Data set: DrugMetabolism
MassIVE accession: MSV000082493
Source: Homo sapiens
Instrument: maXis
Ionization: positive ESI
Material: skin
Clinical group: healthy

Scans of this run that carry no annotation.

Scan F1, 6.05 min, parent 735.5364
M/Z: 99.075; 108.081; 115.070; 117.086; 137.102; 157.118; 166.124; 175.130; 204.152; 233.173; 262.194; 291.217; 349.256; 425.311
I: 291; 635; 295; 677; 562; 202; 486; 999; 519; 721; 285; 409; 207; 185

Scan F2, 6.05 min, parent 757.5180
M/Z: 87.039; 117.087; 186.122; 215.143; 337.099; 505.336; 621.421; 679.456; 737.505; 754.521; 755.036; 755.544; 755.602; 757.517
I: 12; 16; 12; 15; 14; 13; 13; 12; 12; 16; 34; 44; 22; 999

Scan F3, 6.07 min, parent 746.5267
M/Z: 117.086; 175.130; 185.114; 186.121; 215.142; 233.172; 244.164; 273.185; 302.209; 331.226; 389.253; 563.378; 621.416; 744.842
I: 873; 463; 376; 999; 783; 417; 912; 748; 454; 391; 383; 387; 390; 964

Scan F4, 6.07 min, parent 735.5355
M/Z: 87.038; 99.074; 101.091; 108.081; 117.087; 137.102; 157.119; 166.125; 175.129; 204.152; 233.173; 262.195; 291.217; 349.254
I: 149; 204; 169; 601; 689; 423; 285; 460; 836; 502; 999; 314; 289; 153

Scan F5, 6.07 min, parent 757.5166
M/Z: 186.121; 244.165; 273.182; 302.206; 389.262; 447.290; 505.331; 621.435; 679.460; 754.547; 755.036; 755.551; 755.586; 757.518
I: 15; 14; 11; 20; 11; 12; 14; 13; 14; 12; 22; 31; 18; 999

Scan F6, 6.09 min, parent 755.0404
M/Z: 117.085; 175.128; 233.170; 273.184; 337.103; 389.255; 447.296; 496.333; 505.336; 563.379; 679.453; 752.571; 753.498; 755.039
I: 508; 618; 381; 512; 999; 418; 311; 369; 577; 381; 414; 397; 504; 405

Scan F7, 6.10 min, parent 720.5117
M/Z: 87.038; 99.075; 108.080; 115.070; 117.086; 137.104; 157.118; 166.124; 175.131; 176.134; 204.151; 233.172; 291.214; 717.490
I: 255; 254; 454; 307; 999; 225; 231; 176; 753; 109; 192; 599; 131; 118

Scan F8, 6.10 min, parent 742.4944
M/Z: 117.085; 175.127; 185.114; 186.122; 215.141; 233.173; 244.161; 273.187; 389.257; 429.370; 447.293; 563.377; 621.416; 742.496
I: 348; 210; 287; 422; 269; 268; 287; 198; 209; 418; 210; 200; 212; 999

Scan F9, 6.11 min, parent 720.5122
M/Z: 87.038; 99.074; 108.081; 115.071; 117.085; 137.102; 157.119; 166.124; 175.131; 204.152; 233.175; 291.216; 349.258; 717.550
I: 196; 150; 311; 371; 842; 255; 193; 200; 999; 116; 412; 164; 105; 89

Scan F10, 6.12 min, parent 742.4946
M/Z: 87.038; 115.070; 117.086; 157.122; 175.128; 273.186; 389.252; 429.374; 430.375; 503.319; 505.324; 561.363; 563.374; 742.494
I: 132; 144; 229; 102; 192; 200; 201; 270; 171; 105; 170; 109; 113; 999

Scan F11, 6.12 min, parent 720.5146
M/Z: 87.037; 99.075; 108.080; 115.070; 117.086; 137.102; 157.120; 166.124; 175.130; 195.144; 204.150; 233.172; 291.213; 425.308
I: 449; 261; 428; 243; 999; 269; 125; 294; 890; 371; 107; 592; 262; 108

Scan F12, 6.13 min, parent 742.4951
M/Z: 99.077; 115.071; 117.086; 157.099; 175.129; 186.121; 215.143; 233.172; 389.255; 429.375; 445.280; 447.302; 739.562; 742.495
I: 95; 164; 137; 94; 223; 144; 106; 109; 85; 83; 86; 84; 111; 999

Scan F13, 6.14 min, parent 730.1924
M/Z: 87.037; 108.081; 117.086; 137.102; 157.116; 166.124; 175.131; 186.122; 195.145; 195.800; 200.120; 215.144; 233.172; 727.974
I: 395; 519; 684; 760; 582; 441; 970; 345; 512; 329; 517; 421; 999; 307

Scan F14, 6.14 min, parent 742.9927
M/Z: 87.041; 99.077; 115.069; 137.102; 175.130; 186.119; 233.169; 291.217; 319.175; 447.290; 739.584; 740.572; 741.478; 742.996
I: 129; 114; 157; 99; 212; 95; 204; 114; 97; 153; 184; 187; 125; 999

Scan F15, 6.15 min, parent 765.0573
M/Z: 99.075; 108.081; 115.073; 117.086; 137.103; 166.126; 175.130; 195.143; 204.151; 233.173; 262.195; 291.214; 425.310; 763.519
I: 292; 501; 305; 869; 772; 658; 681; 266; 724; 999; 549; 770; 281; 303

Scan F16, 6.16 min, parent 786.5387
M/Z: 184.072; 337.101; 365.130; 366.137; 389.256; 445.230; 471.310; 782.580; 783.044; 783.533; 783.600; 784.053; 784.573; 786.536
I: 46; 59; 74; 73; 44; 50; 49; 57; 37; 47; 95; 87; 110; 999

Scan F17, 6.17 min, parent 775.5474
M/Z: 99.075; 117.086; 157.099; 175.129; 186.121; 215.144; 244.164; 273.187; 302.206; 389.248; 447.293; 505.339; 563.378; 621.420
I: 387; 456; 387; 840; 983; 978; 591; 999; 583; 737; 559; 437; 777; 564

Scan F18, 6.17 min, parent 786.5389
M/Z: 215.145; 337.102; 365.136; 366.139; 445.230; 617.505; 782.549; 782.598; 783.592; 784.085; 784.578; 784.635; 785.023; 786.540
I: 20; 17; 100; 48; 22; 17; 26; 17; 76; 18; 39; 25; 24; 999

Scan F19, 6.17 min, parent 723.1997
M/Z: 87.039; 99.074; 108.080; 115.069; 117.086; 137.101; 157.118; 173.111; 175.129; 195.147; 233.174; 291.216; 367.265; 721.524
I: 139; 179; 219; 234; 999; 355; 200; 111; 886; 198; 531; 267; 115; 184

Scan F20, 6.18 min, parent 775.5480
M/Z: 99.074; 117.086; 175.131; 186.121; 215.143; 233.172; 244.164; 273.185; 302.209; 331.227; 447.294; 505.338; 563.377; 679.454
I: 390; 690; 506; 898; 890; 462; 999; 869; 677; 380; 496; 431; 370; 337

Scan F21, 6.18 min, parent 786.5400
M/Z: 101.092; 117.086; 175.132; 206.139; 273.192; 365.132; 447.296; 448.293; 505.334; 563.364; 783.596; 784.065; 784.568; 786.541
I: 14; 18; 16; 15; 11; 85; 18; 11; 14; 15; 30; 50; 69; 999

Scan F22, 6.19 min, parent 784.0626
M/Z: 115.069; 117.087; 233.170; 365.136; 366.138; 505.329; 563.383; 588.534; 622.415; 679.450; 737.499; 781.567; 781.635; 784.062
I: 267; 227; 310; 999; 227; 458; 256; 245; 263; 213; 260; 328; 209; 786

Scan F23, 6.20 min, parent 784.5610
M/Z: 157.096; 186.122; 244.162; 273.188; 291.214; 302.208; 365.133; 447.307; 505.328; 621.417; 781.536; 781.598; 782.639; 784.558
I: 295; 589; 320; 305; 330; 275; 999; 514; 300; 514; 305; 375; 485; 929

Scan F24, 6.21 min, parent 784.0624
M/Z: 99.076; 101.092; 117.086; 157.102; 186.120; 244.167; 365.135; 389.250; 503.321; 563.378; 679.457; 780.533; 781.609; 784.056
I: 288; 237; 275; 275; 373; 243; 594; 405; 278; 351; 338; 297; 291; 999

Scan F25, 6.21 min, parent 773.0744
M/Z: 117.085; 157.100; 175.130; 186.121; 215.143; 244.164; 273.184; 302.207; 389.250; 447.291; 505.333; 621.415; 679.462; 771.516
I: 515; 380; 433; 801; 807; 999; 462; 538; 507; 411; 437; 502; 397; 711

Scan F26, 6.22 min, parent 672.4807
M/Z: 99.076; 100.080; 108.078; 115.071; 117.085; 137.103; 166.124; 175.133; 215.143; 233.172; 244.167; 311.257; 423.360; 563.381
I: 461; 358; 689; 613; 806; 613; 999; 703; 358; 620; 351; 358; 592; 572

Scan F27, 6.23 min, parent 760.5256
M/Z: 87.038; 99.074; 101.090; 108.080; 115.070; 117.086; 137.102; 157.118; 175.130; 195.145; 204.152; 233.173; 262.194; 291.216
I: 278; 296; 286; 559; 367; 867; 473; 310; 999; 269; 255; 928; 574; 470

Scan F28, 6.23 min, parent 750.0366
M/Z: 87.038; 108.082; 115.071; 117.086; 137.102; 175.129; 204.149; 233.171; 291.216; 337.105; 447.290; 745.842; 746.179; 746.544
I: 366; 576; 226; 966; 529; 999; 366; 606; 460; 599; 270; 293; 493; 223

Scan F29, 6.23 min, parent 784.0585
M/Z: 115.070; 166.124; 175.137; 186.126; 215.142; 302.210; 365.134; 366.144; 389.246; 505.331; 563.372; 679.461; 781.589; 784.052
I: 404; 353; 333; 419; 555; 535; 969; 459; 540; 479; 348; 510; 358; 999

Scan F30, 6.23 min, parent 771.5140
M/Z: 117.088; 157.098; 175.130; 185.114; 186.120; 215.142; 233.172; 244.164; 273.184; 447.293; 505.331; 563.380; 621.418; 771.514
I: 301; 372; 244; 212; 477; 357; 348; 455; 332; 263; 290; 273; 302; 999

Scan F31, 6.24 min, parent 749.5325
M/Z: 87.037; 99.074; 101.091; 115.070; 117.086; 137.102; 157.119; 166.126; 175.130; 233.173; 291.217; 745.518; 745.842; 746.185
I: 669; 356; 496; 384; 999; 297; 460; 459; 609; 807; 432; 409; 618; 401

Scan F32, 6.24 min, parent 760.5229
M/Z: 87.038; 99.073; 108.081; 115.071; 117.086; 137.102; 157.118; 166.125; 175.130; 195.147; 204.152; 233.174; 262.195; 291.215
I: 237; 160; 435; 392; 708; 469; 330; 392; 999; 164; 364; 773; 461; 358

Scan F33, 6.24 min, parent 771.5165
M/Z: 117.086; 175.130; 186.121; 215.143; 233.173; 244.163; 273.183; 302.210; 389.255; 447.291; 505.333; 621.420; 679.458; 771.516
I: 299; 268; 308; 427; 241; 240; 253; 265; 241; 337; 295; 249; 242; 999

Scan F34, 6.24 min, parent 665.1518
M/Z: 108.081; 115.069; 117.086; 137.101; 166.125; 175.129; 215.161; 233.172; 337.101; 365.136; 483.356; 662.470; 663.465; 663.521
I: 420; 239; 999; 529; 505; 593; 202; 345; 173; 255; 175; 242; 364; 600

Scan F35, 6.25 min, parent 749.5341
M/Z: 87.038; 101.088; 108.082; 115.071; 117.085; 157.117; 175.130; 195.147; 204.151; 233.173; 745.516; 745.841; 746.178; 746.515
I: 607; 357; 321; 378; 999; 680; 713; 310; 346; 588; 591; 716; 607; 305

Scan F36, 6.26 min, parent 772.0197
M/Z: 117.088; 175.129; 186.123; 215.145; 244.165; 273.188; 302.206; 389.248; 447.297; 505.331; 563.379; 621.421; 679.461; 772.016
I: 223; 281; 302; 304; 390; 287; 260; 211; 254; 281; 219; 224; 258; 999

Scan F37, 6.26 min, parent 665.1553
M/Z: 99.077; 101.091; 108.080; 115.071; 117.087; 118.087; 137.103; 175.129; 176.131; 233.176; 365.133; 483.357; 663.458; 663.511
I: 480; 223; 421; 335; 963; 292; 483; 749; 220; 430; 312; 332; 647; 999

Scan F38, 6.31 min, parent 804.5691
M/Z: 99.074; 117.086; 157.119; 175.130; 186.118; 206.138; 215.143; 233.175; 244.165; 273.184; 302.207; 331.230; 447.288; 679.455
I: 539; 999; 343; 828; 560; 367; 718; 539; 568; 568; 482; 463; 485; 407

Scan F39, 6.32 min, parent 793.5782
M/Z: 101.092; 108.080; 115.070; 117.086; 137.103; 157.119; 166.127; 175.130; 204.151; 233.174; 262.195; 291.215; 320.239; 349.259
I: 240; 646; 335; 682; 313; 265; 234; 999; 528; 971; 537; 576; 176; 230

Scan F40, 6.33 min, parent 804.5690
M/Z: 101.090; 117.086; 175.130; 186.121; 215.143; 233.173; 244.164; 273.186; 302.207; 389.253; 447.292; 621.419; 679.459; 800.532
I: 392; 793; 397; 799; 786; 354; 999; 490; 456; 491; 419; 588; 403; 404

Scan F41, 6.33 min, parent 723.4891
M/Z: 108.080; 117.086; 175.131; 233.171; 439.204; 495.266; 551.329; 607.393; 608.389; 663.453; 664.455; 665.463; 685.440; 686.441
I: 181; 414; 364; 273; 154; 251; 408; 818; 270; 999; 579; 142; 242; 180

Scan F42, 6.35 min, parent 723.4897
M/Z: 117.086; 175.129; 233.173; 439.203; 495.264; 551.329; 552.332; 607.392; 608.395; 663.452; 664.459; 665.462; 685.437; 686.437
I: 152; 83; 78; 100; 263; 250; 106; 457; 150; 999; 404; 107; 152; 82

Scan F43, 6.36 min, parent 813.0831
M/Z: 101.093; 117.087; 186.121; 215.148; 273.189; 337.106; 389.247; 447.298; 505.330; 563.375; 621.416; 809.596; 810.598; 813.083
I: 492; 542; 999; 283; 447; 467; 398; 348; 348; 418; 467; 343; 338; 939

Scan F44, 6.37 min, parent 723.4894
M/Z: 117.086; 175.129; 233.173; 439.201; 495.265; 496.273; 551.328; 552.330; 607.389; 608.393; 663.452; 664.457; 665.460; 685.441
I: 143; 88; 67; 107; 184; 64; 323; 66; 467; 146; 999; 367; 97; 173

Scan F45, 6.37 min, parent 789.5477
M/Z: 87.038; 99.074; 108.081; 115.070; 117.086; 137.102; 157.119; 166.125; 175.130; 204.152; 233.173; 262.194; 291.216; 309.228
I: 353; 277; 481; 364; 721; 594; 272; 390; 876; 393; 999; 422; 414; 297

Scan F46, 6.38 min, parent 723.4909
M/Z: 108.081; 117.086; 175.130; 233.172; 495.266; 551.326; 552.331; 607.391; 608.393; 663.454; 664.456; 665.460; 685.437; 686.444
I: 55; 117; 124; 68; 150; 214; 57; 304; 93; 999; 380; 120; 179; 59

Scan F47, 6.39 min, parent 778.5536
M/Z: 87.038; 108.080; 115.071; 117.085; 137.104; 157.119; 166.126; 175.129; 195.146; 204.151; 233.173; 495.266; 663.450; 775.562
I: 420; 213; 255; 999; 179; 209; 429; 342; 158; 172; 427; 162; 177; 167

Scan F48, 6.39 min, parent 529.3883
M/Z: 99.076; 101.054; 108.081; 115.070; 115.959; 117.087; 137.102; 157.119; 158.118; 175.131; 233.172; 291.218; 309.227; 425.317
I: 238; 101; 999; 238; 97; 705; 441; 77; 93; 531; 149; 91; 68; 118

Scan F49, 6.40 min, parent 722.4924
M/Z: 108.079; 117.086; 166.125; 175.132; 233.173; 495.266; 551.327; 552.335; 607.392; 608.394; 663.454; 664.456; 665.464; 685.434
I: 75; 168; 66; 88; 94; 179; 199; 75; 280; 133; 999; 509; 70; 145

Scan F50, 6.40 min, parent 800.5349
M/Z: 117.086; 157.099; 175.130; 186.122; 215.142; 233.172; 244.164; 273.188; 447.293; 505.335; 563.373; 621.419; 679.459; 800.537
I: 384; 465; 458; 421; 565; 432; 519; 510; 381; 407; 420; 355; 371; 999

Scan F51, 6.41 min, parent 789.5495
M/Z: 87.037; 99.075; 101.091; 108.081; 115.072; 117.086; 137.103; 157.118; 166.125; 175.129; 204.150; 233.173; 262.194; 291.215
I: 365; 304; 359; 430; 275; 999; 503; 262; 540; 963; 269; 716; 324; 461

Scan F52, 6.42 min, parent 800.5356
M/Z: 81.024; 117.087; 175.131; 186.122; 215.141; 233.172; 244.164; 273.185; 302.209; 563.379; 621.414; 679.462; 797.608; 800.538
I: 213; 341; 213; 460; 273; 256; 298; 423; 286; 214; 240; 235; 232; 999

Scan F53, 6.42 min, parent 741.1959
M/Z: 99.076; 115.071; 117.086; 137.102; 175.129; 233.169; 239.093; 299.060; 300.061; 355.071; 359.028; 429.093; 503.103; 504.105
I: 315; 429; 728; 317; 425; 377; 373; 999; 377; 377; 508; 667; 625; 529

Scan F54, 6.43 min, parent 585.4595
M/Z: 109.066; 217.197; 264.271; 311.262; 337.103; 397.344; 398.356; 411.362; 412.371; 531.243; 558.024; 583.410; 583.458; 583.494
I: 114; 86; 143; 88; 109; 156; 91; 999; 268; 86; 182; 130; 185; 174

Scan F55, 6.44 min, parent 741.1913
M/Z: 108.082; 117.087; 137.102; 166.125; 175.129; 233.169; 299.062; 355.068; 415.038; 429.084; 503.109; 504.112; 562.516; 724.567
I: 691; 370; 281; 437; 869; 408; 999; 302; 286; 405; 327; 262; 319; 475

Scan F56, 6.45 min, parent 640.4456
M/Z: 291.215; 325.196; 327.697; 337.107; 338.108; 353.249; 359.180; 411.371; 423.359; 637.529; 638.436; 638.509; 638.534; 640.443
I: 141; 719; 110; 341; 144; 90; 95; 147; 121; 390; 113; 104; 118; 999

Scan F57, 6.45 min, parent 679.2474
M/Z: 81.024; 108.080; 233.175; 247.827; 325.218; 337.103; 338.110; 365.134; 366.139; 367.141; 603.443; 663.452; 677.459; 677.525
I: 24; 20; 39; 43; 30; 464; 79; 999; 228; 29; 22; 36; 27; 20

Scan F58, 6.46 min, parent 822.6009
M/Z: 108.080; 115.070; 117.086; 137.103; 166.125; 175.129; 195.146; 224.166; 233.172; 262.195; 291.215; 300.220; 337.103; 599.438
I: 457; 304; 999; 343; 380; 955; 232; 310; 728; 542; 617; 220; 225; 243

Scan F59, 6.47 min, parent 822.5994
M/Z: 99.073; 101.091; 108.081; 115.072; 117.086; 137.103; 157.118; 166.126; 175.129; 204.152; 233.173; 262.195; 291.215; 367.263
I: 244; 237; 285; 234; 640; 203; 240; 207; 999; 209; 874; 300; 358; 194

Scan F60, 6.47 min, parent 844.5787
M/Z: 99.075; 117.088; 157.102; 175.129; 505.340; 795.537; 840.590; 841.598; 841.669; 842.111; 842.573; 842.618; 842.929; 844.580
I: 69; 82; 38; 51; 48; 35; 34; 42; 41; 49; 72; 78; 40; 999

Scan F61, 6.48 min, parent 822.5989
M/Z: 99.075; 101.090; 108.079; 115.070; 117.087; 137.102; 157.120; 166.125; 175.129; 195.146; 204.152; 233.173; 262.193; 291.216
I: 277; 328; 474; 342; 801; 443; 311; 674; 880; 325; 659; 999; 574; 401

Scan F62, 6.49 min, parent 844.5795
M/Z: 115.070; 117.086; 186.124; 215.143; 447.291; 563.374; 679.465; 737.500; 841.593; 841.670; 842.098; 842.236; 842.602; 844.581
I: 21; 60; 36; 44; 29; 22; 24; 19; 42; 19; 48; 22; 75; 999

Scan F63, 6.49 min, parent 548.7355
M/Z: 87.037; 108.081; 115.072; 116.078; 117.086; 137.101; 157.118; 166.122; 175.131; 233.175; 262.259; 291.215; 337.101; 546.417
I: 119; 999; 141; 112; 577; 406; 139; 84; 370; 113; 93; 84; 320; 86

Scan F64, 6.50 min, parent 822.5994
M/Z: 101.091; 108.081; 115.070; 117.086; 137.103; 157.119; 166.124; 175.130; 195.148; 204.151; 233.174; 262.195; 291.216; 349.257
I: 266; 276; 351; 697; 319; 408; 381; 947; 197; 401; 999; 564; 342; 279

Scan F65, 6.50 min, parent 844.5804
M/Z: 157.115; 186.121; 365.138; 389.253; 447.287; 499.341; 622.427; 679.461; 737.503; 841.104; 841.604; 842.104; 842.602; 844.581
I: 18; 23; 16; 17; 17; 25; 23; 29; 19; 19; 21; 57; 65; 999

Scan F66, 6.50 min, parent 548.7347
M/Z: 87.038; 99.075; 101.089; 108.079; 117.086; 137.102; 166.126; 175.130; 215.169; 233.171; 279.232; 337.100; 425.311; 493.991
I: 585; 183; 225; 999; 971; 531; 285; 465; 158; 679; 155; 240; 155; 120

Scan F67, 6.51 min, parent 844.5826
M/Z: 117.084; 175.131; 215.143; 273.186; 302.208; 447.298; 499.345; 621.418; 679.457; 841.104; 841.588; 842.099; 842.606; 844.581
I: 27; 24; 22; 18; 16; 18; 14; 20; 18; 14; 18; 71; 86; 999

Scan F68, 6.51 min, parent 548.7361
M/Z: 79.058; 87.040; 101.090; 108.079; 115.070; 117.086; 137.100; 157.115; 166.125; 175.130; 176.134; 204.153; 233.174; 337.105
I: 186; 149; 149; 719; 166; 999; 323; 236; 393; 495; 160; 414; 201; 318

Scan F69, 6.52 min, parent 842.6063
M/Z: 117.087; 157.102; 157.118; 233.174; 302.208; 499.338; 505.334; 563.374; 621.405; 679.460; 795.540; 839.648; 841.100; 842.597
I: 546; 433; 495; 850; 505; 458; 608; 458; 412; 742; 448; 938; 999; 999

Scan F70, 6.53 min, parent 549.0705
M/Z: 87.038; 99.074; 101.092; 108.080; 115.072; 117.086; 137.103; 157.117; 166.124; 175.132; 195.147; 204.152; 233.171; 337.105
I: 361; 173; 150; 882; 165; 999; 371; 133; 160; 536; 125; 110; 223; 156

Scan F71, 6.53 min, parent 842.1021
M/Z: 117.086; 157.117; 175.130; 233.172; 244.165; 291.215; 302.208; 337.107; 447.293; 563.376; 621.415; 737.504; 839.617; 842.105
I: 466; 184; 424; 378; 282; 316; 233; 217; 280; 254; 235; 310; 197; 999

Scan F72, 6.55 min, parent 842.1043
M/Z: 87.038; 117.083; 157.119; 166.125; 175.130; 233.173; 234.174; 273.190; 331.228; 505.344; 563.380; 621.436; 839.642; 842.098
I: 217; 324; 253; 220; 229; 425; 241; 416; 244; 199; 321; 202; 202; 999

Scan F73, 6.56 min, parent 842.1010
M/Z: 87.038; 117.086; 175.132; 186.118; 215.140; 233.174; 291.217; 447.284; 621.421; 680.457; 737.497; 795.548; 839.650; 842.105
I: 225; 246; 373; 180; 188; 301; 295; 199; 274; 254; 182; 342; 457; 999

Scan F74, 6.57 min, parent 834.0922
M/Z: 117.085; 175.129; 186.121; 215.144; 233.174; 244.165; 273.186; 302.207; 331.228; 447.293; 505.337; 679.457; 737.503; 830.057
I: 668; 673; 976; 855; 487; 889; 999; 811; 484; 472; 439; 580; 436; 558

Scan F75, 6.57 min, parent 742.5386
M/Z: 87.037; 99.074; 108.079; 115.069; 117.087; 157.121; 166.123; 175.128; 195.146; 204.147; 233.175; 262.194; 291.220; 349.263
I: 204; 175; 372; 380; 999; 211; 134; 859; 187; 134; 391; 228; 251; 203

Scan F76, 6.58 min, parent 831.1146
M/Z: 99.075; 117.086; 175.130; 186.121; 215.144; 233.173; 244.164; 273.185; 302.207; 505.334; 563.375; 621.420; 737.501; 829.563
I: 476; 559; 661; 910; 621; 483; 790; 690; 510; 537; 514; 500; 460; 999

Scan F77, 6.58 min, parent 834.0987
M/Z: 99.075; 117.086; 175.129; 186.120; 215.142; 233.173; 244.164; 273.187; 302.207; 331.226; 389.258; 563.378; 621.417; 830.056
I: 423; 670; 453; 999; 905; 388; 944; 796; 833; 507; 408; 455; 370; 371

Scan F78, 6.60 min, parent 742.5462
M/Z: 87.039; 99.075; 101.091; 108.081; 115.071; 117.086; 118.091; 137.104; 157.120; 175.130; 204.152; 224.169; 233.174; 291.216
I: 137; 115; 150; 478; 225; 883; 149; 305; 242; 999; 153; 145; 579; 185

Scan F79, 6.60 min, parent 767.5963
M/Z: 117.086; 137.102; 175.132; 233.172; 283.263; 307.263; 764.191; 764.524; 764.637; 764.851; 765.548; 765.590; 765.859; 767.596
I: 134; 108; 162; 82; 92; 63; 653; 718; 59; 364; 137; 122; 60; 999

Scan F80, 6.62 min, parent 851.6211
M/Z: 87.037; 99.075; 108.081; 115.069; 117.088; 137.102; 175.129; 195.142; 204.151; 233.172; 291.213; 307.264; 320.236; 541.379
I: 186; 167; 213; 210; 464; 158; 466; 148; 237; 999; 629; 129; 268; 205

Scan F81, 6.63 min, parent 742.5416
M/Z: 87.037; 99.074; 101.090; 108.080; 115.068; 117.086; 137.102; 157.117; 166.124; 175.131; 195.145; 233.174; 291.217; 349.255
I: 190; 223; 185; 388; 267; 999; 346; 192; 175; 876; 237; 737; 286; 230

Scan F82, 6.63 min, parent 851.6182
M/Z: 87.038; 99.075; 101.091; 108.081; 117.086; 137.101; 157.119; 166.124; 175.130; 233.172; 258.158; 262.193; 349.261; 847.634
I: 249; 249; 319; 421; 826; 435; 275; 564; 999; 839; 315; 664; 339; 266

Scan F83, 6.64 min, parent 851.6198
M/Z: 99.074; 108.080; 115.071; 117.087; 137.104; 157.118; 159.135; 166.125; 175.130; 204.153; 233.171; 262.194; 291.216; 320.237
I: 231; 404; 364; 944; 256; 298; 265; 431; 999; 506; 731; 476; 550; 426

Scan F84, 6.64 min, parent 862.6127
M/Z: 81.024; 108.082; 117.087; 157.118; 175.130; 185.110; 233.173; 244.164; 302.206; 621.421; 795.546; 858.578; 859.083; 859.577
I: 296; 314; 711; 354; 999; 384; 453; 597; 368; 312; 304; 570; 312; 357

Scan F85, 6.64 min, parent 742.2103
M/Z: 87.039; 99.075; 101.090; 108.081; 115.069; 117.085; 137.101; 166.125; 175.131; 176.132; 195.148; 233.169; 291.217; 739.614
I: 213; 408; 246; 545; 463; 999; 339; 367; 697; 237; 209; 335; 410; 269

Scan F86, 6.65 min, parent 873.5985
M/Z: 117.088; 175.135; 186.119; 244.164; 273.190; 554.367; 737.497; 863.619; 870.109; 870.615; 871.124; 871.607; 872.079; 873.605
I: 53; 45; 48; 88; 68; 42; 79; 55; 43; 42; 42; 128; 68; 999

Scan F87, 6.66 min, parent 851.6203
M/Z: 108.080; 115.071; 117.085; 137.102; 157.118; 159.136; 166.123; 175.130; 195.148; 204.152; 233.173; 262.196; 291.216; 349.259
I: 343; 317; 714; 315; 462; 220; 253; 999; 251; 217; 832; 397; 317; 243

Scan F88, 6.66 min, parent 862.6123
M/Z: 101.092; 115.070; 117.085; 157.118; 175.130; 233.174; 244.164; 273.185; 389.249; 447.304; 505.338; 563.371; 679.459; 859.082
I: 686; 456; 856; 452; 999; 489; 422; 692; 430; 436; 442; 518; 460; 987

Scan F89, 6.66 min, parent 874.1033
M/Z: 99.076; 157.119; 186.121; 233.172; 273.183; 302.204; 505.336; 554.376; 563.386; 871.126; 871.627; 872.120; 872.596; 874.102
I: 29; 30; 27; 39; 25; 32; 45; 26; 48; 51; 80; 54; 317; 999

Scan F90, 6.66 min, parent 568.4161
M/Z: 99.073; 108.080; 115.071; 117.086; 137.103; 166.129; 175.129; 176.132; 233.171; 291.216; 309.228; 310.308; 367.272; 566.563
I: 226; 682; 290; 999; 374; 153; 468; 205; 230; 169; 125; 171; 119; 169

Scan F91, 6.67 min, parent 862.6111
M/Z: 115.070; 117.086; 157.119; 175.131; 186.121; 215.142; 233.172; 244.164; 273.186; 302.208; 331.226; 858.583; 859.078; 859.583
I: 454; 999; 397; 618; 646; 389; 551; 767; 795; 472; 412; 720; 921; 655
